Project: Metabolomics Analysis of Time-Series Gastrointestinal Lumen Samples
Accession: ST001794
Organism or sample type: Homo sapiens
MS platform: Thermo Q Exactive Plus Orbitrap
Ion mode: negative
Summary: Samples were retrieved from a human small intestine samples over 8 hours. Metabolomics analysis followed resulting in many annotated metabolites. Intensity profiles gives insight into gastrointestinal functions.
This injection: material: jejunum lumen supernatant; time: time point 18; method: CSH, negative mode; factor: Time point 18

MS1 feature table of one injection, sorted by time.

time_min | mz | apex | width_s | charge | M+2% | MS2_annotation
3.28 | 232.923 | 1.3e6 | 102 | - | - |
3.29 | 309.279 | 5.7e6 | 3 | 1 | 2 |
3.30 | 417.321 | 1.8e6 | 3 | 1 | - |
3.33 | 154.946 | 1.8e6 | 3 | - | - |
3.34 | 212.133 | 1.1e6 | 3 | - | - |
3.40 | 154.946 | 1.9e6 | 7 | - | - |
3.44 | 141.015 | 6.0e6 | 3 | - | - |
3.45 | 212.021 | 7.7e5 | 6 | - | - |
3.46 | 445.352 | 1.5e6 | 2 | 1 | - |
3.46 | 311.294 | 7.6e5 | 3 | 1 | - |
3.48 | 297.279 | 9.5e5 | 2 | 1 | - |
3.49 | 141.015 | 6.1e6 | 3 | - | - |
3.49 | 154.946 | 1.7e6 | 1 | - | - |
3.49 | 212.129 | 1.4e6 | 12 | - | - |
3.49 | 762.533 | 1.1e6 | 2 | 1 | 19 |
3.52 | 154.946 | 1.9e6 | 2 | - | - |
3.53 | 158.974 | 1.3e6 | 52 | - | - |
3.55 | 212.015 | 1.1e6 | 3 | - | - |
3.57 | 141.015 | 6.3e6 | 5 | - | - |
3.58 | 154.946 | 1.8e6 | 11 | - | - |
3.58 | 762.533 | 1.0e6 | 3 | 1 | 18 |
3.64 | 212.014 | 8.7e5 | 3 | - | - |
3.64 | 212.133 | 1.1e6 | 4 | - | - |
3.66 | 712.550 | 1.1e6 | 3 | 1 | 13 |
3.69 | 208.933 | 1.0e6 | 66 | - | - |
3.69 | 212.128 | 1.3e6 | 7 | - | - |
3.70 | 212.133 | 9.6e5 | 2 | - | - |
3.77 | 212.131 | 1.3e6 | 16 | - | - |
3.78 | 311.294 | 5.6e6 | 3 | 1 | 2 |
3.78 | 154.946 | 1.8e6 | 10 | - | - |
3.78 | 212.133 | 9.2e5 | 5 | - | - |
3.79 | 212.020 | 1.1e6 | 6 | - | - |
3.80 | 141.015 | 6.4e6 | 10 | - | - |
3.81 | 212.014 | 9.2e5 | 8 | - | - |
3.83 | 337.310 | 1.2e6 | 2 | 1 | - |
3.85 | 141.015 | 6.3e6 | 9 | - | - |
3.99 | 212.016 | 1.3e6 | 3 | - | - |
3.99 | 915.596 | 8.7e5 | 2 | 1 | 20 |
4.02 | 746.538 | 1.1e6 | 3 | 1 | 18 |
4.03 | 212.015 | 1.1e6 | 2 | - | - |
4.05 | 141.015 | 6.6e6 | 7 | - | - |
4.09 | 141.015 | 6.6e6 | 2 | - | - |
4.09 | 212.131 | 1.3e6 | 7 | 1 | - |
4.11 | 212.015 | 1.1e6 | 3 | - | - |
4.14 | 141.015 | 6.7e6 | 6 | - | - |
4.16 | 154.946 | 1.6e6 | 3 | - | - |
4.21 | 212.132 | 1.4e6 | 6 | - | - |
4.22 | 212.015 | 1.2e6 | 2 | - | - |
4.25 | 158.974 | 1.2e6 | 47 | - | - |
4.30 | 481.329 | 9.4e5 | 5 | 1 | 42 |
4.30 | 463.327 | 2.2e6 | 5 | 1 | 7 |
4.30 | 491.352 | 1.3e6 | 3 | 1 | 33 |
4.30 | 449.311 | 7.9e5 | 3 | 1 | - |
4.31 | 515.393 | 3.3e6 | 3 | 1 | 7 |
4.32 | 141.015 | 6.9e6 | 3 | - | - |
4.32 | 212.018 | 1.4e6 | 9 | - | - |
4.33 | 154.946 | 1.7e6 | 13 | - | - |
4.39 | 212.129 | 1.4e6 | 8 | 1 | - |
4.39 | 212.020 | 1.2e6 | 2 | - | - |
4.41 | 339.325 | 1.4e6 | 3 | 1 | - |
4.42 | 212.133 | 9.9e5 | 2 | - | - |
4.43 | 417.336 | 2.4e6 | 3 | 1 | 7 |
4.43 | 212.017 | 1.3e6 | 3 | - | - |
4.44 | 212.128 | 1.2e6 | 3 | - | - |
4.48 | 212.021 | 8.5e5 | 3 | 1 | - |
4.50 | 212.127 | 1.0e6 | 5 | - | - |
4.50 | 212.017 | 1.4e6 | 3 | 1 | - |
4.53 | 212.133 | 9.6e5 | 3 | 1 | 6 |
4.53 | 141.015 | 6.6e6 | 4 | - | - |
4.57 | 212.020 | 9.9e5 | 3 | - | - |
4.57 | 127.000 | 8.8e5 | 31 | - | - |
4.58 | 212.014 | 9.6e5 | 2 | 1 | - |
4.59 | 141.015 | 7.6e6 | 2 | - | - |
4.61 | 212.134 | 8.4e5 | 2 | - | - |
4.62 | 141.015 | 7.0e6 | 3 | - | - |
4.62 | 154.946 | 1.8e6 | 15 | - | - |
4.62 | 212.128 | 1.3e6 | 3 | - | - |
4.65 | 154.946 | 1.6e6 | 2 | - | - |
4.66 | 212.014 | 9.0e5 | 3 | - | - |
4.70 | 154.946 | 1.6e6 | 7 | - | - |
4.71 | 212.131 | 1.4e6 | 6 | 1 | - |
4.74 | 212.128 | 1.2e6 | 3 | - | - |
4.78 | 814.559 | 8.8e5 | 3 | 1 | - | PC 34:3, C42H78NO8P [M+CH3COO]-
4.82 | 141.015 | 7.1e6 | 7 | - | - |
4.83 | 212.133 | 1.4e6 | 3 | - | - |
4.84 | 212.017 | 1.5e6 | 4 | - | - |
4.84 | 864.574 | 1.1e6 | 3 | 1 | 20 | PC 38:6, C46H80NO8P [M+CH3COO]-
4.88 | 141.015 | 8.4e6 | 9 | - | - |
4.88 | 212.130 | 1.5e6 | 12 | 1 | - |
4.88 | 212.021 | 8.7e5 | 4 | - | - |
4.89 | 505.373 | 7.6e6 | 6 | 1 | 8 |
4.89 | 463.327 | 2.0e6 | 6 | 1 | 9 |
4.90 | 491.358 | 2.2e6 | 6 | 1 | 9 |
4.90 | 293.175 | 1.0e6 | 4 | 1 | - |
4.90 | 358.150 | 8.6e5 | 5 | 1 | - |
4.91 | 212.014 | 1.1e6 | 3 | - | - |
4.91 | 127.000 | 1.0e6 | 21 | - | - |
4.96 | 158.974 | 1.4e6 | 35 | - | - |
4.96 | 790.558 | 1.0e6 | 4 | 1 | 17 |
4.98 | 212.013 | 8.1e5 | 7 | - | - |
5.01 | 212.020 | 1.4e6 | 8 | - | - |
5.02 | 154.946 | 2.0e6 | 18 | - | - |
5.03 | 840.574 | 4.9e6 | 4 | 1 | 14 |
5.03 | 481.329 | 1.3e6 | 9 | 1 | 38 |
5.05 | 158.974 | 1.4e6 | 19 | - | - |
5.05 | 367.243 | 2.4e6 | 10 | - | - |
5.05 | 369.239 | 9.4e5 | 10 | 1 | - |
5.08 | 831.535 | 9.4e5 | 5 | 1 | 18 |
5.10 | 358.150 | 8.0e5 | 7 | 1 | - |
5.11 | 749.532 | 6.0e7 | 4 | 1 | 11 | PG 34:0, C40H79O10P [M-H]-
5.11 | 141.015 | 7.7e6 | 9 | - | - |
5.11 | 212.128 | 1.3e6 | 8 | - | - |
5.11 | 214.079 | 1.0e6 | 493 | - | - |
5.11 | 505.373 | 6.6e6 | 7 | - | - |
5.11 | 816.574 | 5.7e6 | 5 | 1 | 14 | PC 34:2, C42H80NO8P [M+CH3COO]-
5.11 | 212.017 | 1.6e6 | 14 | - | - |
5.13 | 775.595 | 8.8e6 | 4 | 1 | 14 | C40H81N2O6P [M+CH3COO]-
5.13 | 491.358 | 2.2e6 | 10 | 1 | 9 |
5.13 | 377.271 | 1.9e6 | 11 | 1 | - |
5.13 | 367.357 | 1.8e6 | 3 | 1 | - |
5.13 | 293.175 | 9.8e5 | 7 | 1 | - |
5.13 | 761.580 | 7.6e5 | 4 | 1 | - |
5.14 | 141.000 | 8.7e5 | 52 | - | - |
5.15 | 212.086 | 1.8e6 | 162 | - | - |
5.15 | 212.020 | 1.3e6 | 3 | - | - |
5.16 | 154.946 | 2.0e6 | 7 | - | - |
5.16 | 212.131 | 1.5e6 | 7 | - | - |
5.16 | 174.952 | 8.3e5 | 53 | - | - |
5.17 | 212.015 | 1.2e6 | 4 | 1 | - |
5.19 | 212.017 | 1.5e6 | 13 | - | - |
5.19 | 232.923 | 1.1e6 | 52 | - | - |
5.24 | 481.329 | 1.1e6 | 29 | 1 | 35 |
5.24 | 208.933 | 8.7e5 | 22 | - | - |
5.26 | 842.590 | 1.9e6 | 5 | 1 | 16 |
5.27 | 141.015 | 7.8e6 | 7 | - | - |
5.27 | 212.133 | 1.2e6 | 7 | - | - |
5.35 | 141.015 | 7.1e6 | 2 | - | - |
5.38 | 141.015 | 8.0e6 | 5 | - | - |
5.38 | 158.974 | 1.4e6 | 20 | - | - |
5.39 | 127.000 | 8.9e5 | 9 | - | - |
5.40 | 212.015 | 1.1e6 | 5 | - | - |
5.42 | 212.020 | 1.1e6 | 5 | 1 | - |
5.45 | 212.127 | 9.4e5 | 2 | - | - |
5.49 | 212.015 | 1.2e6 | 1 | - | - |
5.49 | 212.083 | 2.7e6 | 3 | - | - |
5.52 | 509.375 | 1.3e7 | 3 | 1 | 30 |
5.52 | 792.574 | 1.0e6 | 3 | 1 | - |
5.53 | 473.398 | 9.1e7 | 3 | 1 | 6 |
5.53 | 519.404 | 9.3e6 | 3 | 1 | 8 |
5.53 | 533.420 | 1.4e6 | 3 | 1 | - | C33H57O5-
5.53 | 1175.773 | 1.2e6 | 3 | 1 | 40 | C73H107O12-
5.53 | 947.805 | 1.1e6 | 3 | 1 | 28 |
5.53 | 118.349 | 1.0e6 | 3 | - | - |
5.53 | 536.394 | 7.8e5 | 3 | 1 | - |
5.55 | 141.015 | 8.0e6 | 5 | - | - |
5.55 | 212.129 | 1.6e6 | 14 | 1 | - |
5.56 | 212.020 | 1.0e6 | 7 | - | - |
5.56 | 139.005 | 8.2e5 | 6 | - | - |
5.58 | 154.946 | 1.9e6 | 23 | - | - |
5.58 | 818.590 | 7.9e6 | 5 | 1 | 13 |
5.58 | 804.574 | 8.4e5 | 4 | 1 | - |
5.60 | 212.017 | 1.6e6 | 14 | - | - |
5.61 | 172.956 | 2.7e6 | 54 | - | - |
5.62 | 367.243 | 2.0e6 | 42 | - | - |
5.62 | 154.946 | 1.9e6 | 2 | - | - |
5.62 | 141.000 | 8.8e5 | 13 | - | - |
5.67 | 212.020 | 1.0e6 | 7 | - | - |
5.67 | 572.480 | 8.4e5 | 4 | 1 | 31 |
5.68 | 141.015 | 8.2e6 | 5 | - | - |
5.72 | 212.014 | 9.1e5 | 3 | - | - |
5.74 | 844.605 | 1.1e6 | 5 | 1 | 16 | PC 36:2, C44H84NO8P [M+CH3COO]-
5.76 | 158.974 | 1.6e6 | 9 | - | - |
5.81 | 212.019 | 1.3e6 | 3 | - | - |
5.82 | 563.340 | 1.4e6 | 4 | 1 | 15 |
5.82 | 599.316 | 8.6e5 | 4 | 1 | 43 |
5.85 | 212.015 | 1.3e6 | 2 | - | - |
5.88 | 212.020 | 1.3e6 | 3 | - | - |
5.88 | 158.974 | 1.3e6 | 14 | - | - |
5.89 | 141.015 | 8.3e6 | 13 | - | - |
5.96 | 127.000 | 1.0e6 | 8 | - | - |
5.97 | 212.128 | 1.3e6 | 9 | - | - |
6.03 | 610.540 | 1.7e7 | 4 | 1 | 10 | Cer 35:1;O2, C35H69NO3 [M+CH3COO]-
6.03 | 586.495 | 1.3e7 | 5 | 1 | 34 |
6.03 | 596.524 | 5.8e6 | 4 | 1 | 9 | Cer 35:1;O2, C35H69NO3 [M+HCOO]-
6.03 | 550.518 | 1.8e6 | 4 | 1 | 10 |
6.03 | 141.015 | 9.0e6 | 7 | - | - |
6.03 | 613.514 | 2.8e6 | 5 | 1 | - |
6.03 | 212.131 | 1.5e6 | 16 | - | - |
6.03 | 506.376 | 8.2e5 | 5 | 1 | - |
6.03 | 491.358 | 7.9e5 | 6 | 1 | - |
6.05 | 212.019 | 1.4e6 | 6 | - | - |
6.09 | 212.016 | 1.4e6 | 3 | - | - |
6.12 | 141.000 | 7.7e5 | 6 | - | - |
6.13 | 158.974 | 1.5e6 | 8 | - | - |
6.13 | 127.000 | 1.0e6 | 9 | - | - |
6.16 | 212.128 | 1.4e6 | 7 | - | - |
6.21 | 158.974 | 1.3e6 | 2 | - | - |
6.22 | 141.015 | 8.6e6 | 6 | - | - |
6.27 | 212.019 | 1.4e6 | 4 | 1 | - |
6.28 | 141.000 | 7.9e5 | 29 | 1 | - |
6.30 | 718.538 | 5.8e6 | 5 | 1 | 9 | C39H78NO8P [M-H]-
6.30 | 158.974 | 1.5e6 | 11 | - | - |
6.30 | 212.064 | 2.1e6 | 4 | - | - |
6.30 | 212.130 | 1.5e6 | 14 | - | - |
6.31 | 154.946 | 1.5e6 | 332 | - | - |
6.37 | 141.015 | 8.8e6 | 3 | - | - |
6.37 | 212.017 | 1.5e6 | 7 | - | - |
6.38 | 546.544 | 2.0e6 | 4 | - | - |
6.39 | 141.015 | 8.9e6 | 1 | - | - |
6.40 | 212.132 | 1.3e6 | 2 | - | - |
6.47 | 212.020 | 9.5e5 | 5 | - | - |
6.49 | 212.014 | 1.1e6 | 3 | 1 | - |
6.52 | 212.017 | 1.4e6 | 8 | - | - |
6.54 | 158.974 | 1.5e6 | 9 | - | - |
6.56 | 141.015 | 9.4e6 | 13 | - | - |
6.57 | 212.020 | 9.2e5 | 2 | - | - |
6.61 | 529.461 | 7.4e5 | 4 | 1 | - |
6.65 | 158.974 | 1.4e6 | 13 | 1 | - |
6.66 | 141.015 | 9.9e6 | 3 | - | - |
6.72 | 127.000 | 9.9e5 | 2 | - | - |
6.78 | 141.000 | 7.8e5 | 19 | - | - |
6.82 | 212.083 | 2.4e6 | 3 | - | - |
6.84 | 529.461 | 4.5e7 | 4 | 1 | 8 |
6.84 | 565.438 | 2.8e6 | 4 | 1 | 35 |
6.86 | 158.974 | 1.6e6 | 12 | - | - |
6.87 | 127.000 | 1.3e6 | 15 | - | - |
6.90 | 212.130 | 1.5e6 | 29 | - | - |
6.93 | 141.015 | 1.1e7 | 2 | - | - |
6.95 | 212.020 | 9.8e5 | 7 | - | - |
6.99 | 212.018 | 1.5e6 | 17 | - | - |
7.00 | 127.000 | 1.2e6 | 3 | - | - |
7.00 | 212.015 | 1.0e6 | 2 | - | - |
7.00 | 158.974 | 1.8e6 | 9 | 1 | - |
7.07 | 212.020 | 9.2e5 | 4 | - | - |
7.09 | 141.015 | 1.1e7 | 3 | - | - |
7.09 | 127.000 | 1.4e6 | 6 | - | - |
7.12 | 212.128 | 1.1e6 | 4 | 1 | - |
7.13 | 141.000 | 8.2e5 | 18 | - | - |
7.13 | 212.017 | 1.4e6 | 19 | - | - |
7.14 | 527.445 | 1.5e6 | 5 | 1 | 4 | C35H59O3-
7.14 | 212.133 | 1.1e6 | 2 | - | - |
7.22 | 141.015 | 1.1e7 | 5 | - | - |
7.22 | 212.020 | 1.1e6 | 5 | - | - |
7.26 | 212.130 | 1.4e6 | 8 | - | - |
7.27 | 141.015 | 1.2e7 | 5 | - | - |
7.28 | 127.000 | 1.4e6 | 5 | - | - |
7.31 | 127.000 | 1.5e6 | 4 | - | - |
7.34 | 212.014 | 1.0e6 | 5 | 1 | - |
7.36 | 127.000 | 1.4e6 | 7 | - | - |
7.37 | 141.015 | 1.3e7 | 5 | - | - |
7.42 | 141.015 | 1.2e7 | 2 | - | - |
7.43 | 212.020 | 1.2e6 | 6 | - | - |
7.44 | 212.127 | 8.2e5 | 2 | - | - |
7.46 | 127.000 | 1.5e6 | 5 | 1 | - |
7.49 | 212.127 | 9.8e5 | 2 | - | - |
7.55 | 141.015 | 1.4e7 | 5 | - | - |
7.55 | 127.000 | 1.6e6 | 6 | - | - |
7.55 | 212.131 | 1.5e6 | 24 | - | - |
7.58 | 212.014 | 1.3e6 | 6 | - | - |
7.60 | 141.015 | 1.4e7 | 4 | - | - |
7.60 | 127.000 | 1.6e6 | 5 | - | - |
7.62 | 212.083 | 2.5e6 | 4 | - | - |
7.62 | 212.086 | 1.7e6 | 274 | - | - |
7.63 | 212.128 | 1.2e6 | 5 | - | - |
7.67 | 141.015 | 1.4e7 | 2 | 1 | - |
7.70 | 141.015 | 1.4e7 | 2 | - | - |
7.70 | 212.018 | 1.5e6 | 13 | 1 | - |
7.72 | 212.133 | 1.1e6 | 3 | - | - |
7.75 | 212.130 | 1.4e6 | 8 | 1 | 3 |
7.77 | 212.014 | 9.8e5 | 4 | - | - |
7.78 | 212.127 | 1.0e6 | 5 | - | - |
7.81 | 141.015 | 1.5e7 | 6 | - | - |
7.81 | 127.000 | 1.8e6 | 11 | - | - |
7.89 | 141.015 | 1.6e7 | 7 | - | - |
7.90 | 127.000 | 1.9e6 | 7 | - | - |
7.96 | 212.131 | 1.5e6 | 4 | - | - |
7.96 | 212.014 | 8.9e5 | 2 | - | - |
7.97 | 158.974 | 1.6e6 | 45 | - | - |
7.98 | 212.018 | 1.4e6 | 15 | - | - |
7.98 | 212.134 | 7.9e5 | 3 | - | - |
8.03 | 212.129 | 1.5e6 | 18 | 1 | - |
8.03 | 212.020 | 9.9e5 | 3 | - | - |
8.04 | 141.015 | 1.9e7 | 8 | - | - |
8.05 | 158.974 | 1.8e6 | 6 | - | - |
8.06 | 127.000 | 2.1e6 | 9 | - | - |
8.11 | 212.020 | 1.1e6 | 5 | - | - |
8.15 | 141.000 | 8.0e5 | 9 | - | - |
8.20 | 141.015 | 1.9e7 | 4 | - | - |
8.20 | 212.020 | 1.3e6 | 2 | - | - |
8.22 | 127.000 | 2.2e6 | 4 | - | - |
8.25 | 141.015 | 1.9e7 | 3 | - | - |
8.29 | 212.132 | 1.4e6 | 5 | 1 | 4 |
8.39 | 141.015 | 2.1e7 | 3 | - | - |
8.44 | 127.000 | 2.4e6 | 15 | - | - |
8.46 | 142.019 | 1.1e6 | 18 | - | - |
8.49 | 212.015 | 1.2e6 | 4 | - | - |
8.50 | 141.000 | 8.3e5 | 18 | - | - |
8.51 | 212.017 | 1.5e6 | 31 | - | - |
8.51 | 212.134 | 1.0e6 | 2 | - | - |
8.52 | 158.974 | 1.9e6 | 34 | - | - |
8.52 | 212.128 | 1.4e6 | 7 | 1 | - |
8.56 | 212.132 | 1.4e6 | 5 | - | - |
8.57 | 127.000 | 2.5e6 | 6 | - | - |
8.57 | 212.014 | 8.0e5 | 1 | - | - |
8.64 | 212.129 | 1.5e6 | 4 | 1 | - |
8.68 | 127.000 | 2.7e6 | 6 | 1 | - |
8.68 | 212.064 | 2.7e6 | 10 | - | - |
8.72 | 212.133 | 1.3e6 | 6 | 1 | - |
8.72 | 212.020 | 1.2e6 | 5 | - | - |
8.72 | 141.015 | 2.2e7 | 9 | - | - |
8.76 | 142.019 | 1.1e6 | 13 | - | - |
8.83 | 141.015 | 2.4e7 | 7 | - | - |
8.83 | 212.017 | 1.5e6 | 21 | - | - |
8.84 | 127.000 | 2.9e6 | 11 | - | - |
8.91 | 127.000 | 2.8e6 | 3 | - | - |
8.91 | 212.132 | 1.3e6 | 7 | - | - |
8.91 | 141.000 | 8.3e5 | 16 | - | - |
8.95 | 212.014 | 1.1e6 | 2 | - | - |
8.95 | 212.021 | 8.2e5 | 3 | - | - |
8.98 | 127.000 | 2.7e6 | 5 | - | - |
9.00 | 158.974 | 1.9e6 | 21 | - | - |
9.00 | 212.133 | 1.2e6 | 3 | 1 | - |
9.03 | 127.000 | 2.9e6 | 3 | - | - |
9.03 | 212.018 | 1.5e6 | 14 | 1 | - |
9.06 | 212.129 | 1.4e6 | 7 | - | - |
9.07 | 158.974 | 2.1e6 | 16 | 1 | - |
9.07 | 127.000 | 2.9e6 | 3 | - | - |
9.08 | 212.021 | 8.0e5 | 3 | - | - |
9.19 | 214.080 | 8.2e5 | 6 | 1 | - |
9.20 | 127.000 | 3.2e6 | 12 | - | - |
9.22 | 212.127 | 1.2e6 | 7 | - | - |
9.22 | 212.015 | 1.1e6 | 3 | - | - |
9.24 | 212.020 | 1.3e6 | 4 | - | - |
9.24 | 141.000 | 8.0e5 | 10 | - | - |
9.31 | 212.132 | 1.3e6 | 8 | - | - |
9.32 | 141.000 | 8.1e5 | 33 | - | - |
9.39 | 158.974 | 2.1e6 | 12 | - | - |
9.39 | 212.018 | 1.5e6 | 8 | - | - |
9.39 | 212.128 | 1.1e6 | 3 | - | - |
9.44 | 212.020 | 1.0e6 | 3 | 1 | - |
9.50 | 127.000 | 3.0e6 | 4 | - | - |
9.59 | 212.132 | 1.5e6 | 8 | - | - |
9.59 | 212.021 | 7.7e5 | 3 | - | - |
9.60 | 158.974 | 2.1e6 | 10 | - | - |
9.61 | 212.014 | 8.4e5 | 4 | - | - |
9.65 | 142.019 | 1.3e6 | 52 | - | - |
9.65 | 212.128 | 1.3e6 | 7 | - | - |
9.68 | 212.014 | 8.8e5 | 2 | 1 | - |
9.70 | 202.986 | 1.1e6 | 247 | - | - |
9.77 | 212.134 | 7.8e5 | 3 | - | - |
9.78 | 158.974 | 2.2e6 | 10 | - | - |
9.85 | 141.000 | 7.6e5 | 12 | - | - |
9.87 | 212.134 | 8.0e5 | 3 | - | - |
9.92 | 212.016 | 1.5e6 | 11 | 1 | - |
9.95 | 212.130 | 1.5e6 | 19 | 1 | - |
10.00 | 142.019 | 1.5e6 | 28 | - | - |
10.03 | 212.017 | 1.5e6 | 17 | 1 | 3 |
10.05 | 212.127 | 9.2e5 | 5 | - | - |
10.07 | 212.132 | 1.5e6 | 7 | - | - |
10.10 | 158.974 | 2.2e6 | 18 | - | - |
10.11 | 212.014 | 1.0e6 | 3 | - | - |
10.15 | 212.134 | 1.0e6 | 3 | - | - |
10.17 | 212.128 | 1.3e6 | 7 | 1 | - |
10.17 | 158.974 | 2.2e6 | 4 | - | - |
10.20 | 127.000 | 3.9e6 | 38 | - | - |
10.22 | 155.000 | 8.9e5 | 254 | - | - |
10.22 | 212.127 | 8.7e5 | 3 | - | - |
10.22 | 141.000 | 8.1e5 | 13 | - | - |
10.24 | 212.019 | 1.3e6 | 7 | - | - |
10.25 | 142.019 | 1.6e6 | 18 | - | - |
10.25 | 158.974 | 2.3e6 | 29 | - | - |
10.30 | 212.015 | 1.2e6 | 2 | - | - |
10.39 | 127.000 | 4.0e6 | 15 | - | - |
10.46 | 212.018 | 1.5e6 | 28 | - | - |
10.50 | 127.000 | 3.9e6 | 9 | - | - |
10.53 | 141.000 | 8.3e5 | 23 | - | - |
10.55 | 212.127 | 1.0e6 | 3 | - | - |
10.64 | 141.000 | 8.3e5 | 8 | - | - |
10.66 | 214.080 | 8.5e5 | 8 | - | - |
10.68 | 217.002 | 5.9e6 | 277 | - | - |
10.68 | 158.974 | 2.3e6 | 3 | - | - |
10.68 | 212.132 | 1.4e6 | 6 | 1 | - |
10.68 | 212.014 | 9.0e5 | 3 | - | - |
10.74 | 142.019 | 1.8e6 | 23 | - | - |
10.75 | 158.974 | 2.4e6 | 15 | - | - |
10.76 | 212.128 | 1.3e6 | 3 | 1 | - |
10.79 | 141.015 | 3.5e7 | 114 | - | - |
10.79 | 212.020 | 8.9e5 | 3 | - | - |
10.88 | 127.000 | 4.2e6 | 20 | - | - |
10.99 | 212.127 | 1.1e6 | 6 | - | - |
11.01 | 214.080 | 8.3e5 | 5 | 1 | - |
11.07 | 127.000 | 4.4e6 | 25 | - | - |
11.07 | 491.358 | 1.5e6 | 7 | - | - |
11.07 | 212.127 | 1.2e6 | 5 | - | - |
11.08 | 212.014 | 9.7e5 | 4 | - | - |
11.08 | 141.000 | 7.9e5 | 25 | - | - |
11.09 | 212.017 | 1.5e6 | 18 | - | - |
11.13 | 214.080 | 9.6e5 | 4 | 1 | - |
11.14 | 212.021 | 8.0e5 | 6 | - | - |
11.20 | 212.133 | 1.4e6 | 12 | - | - |
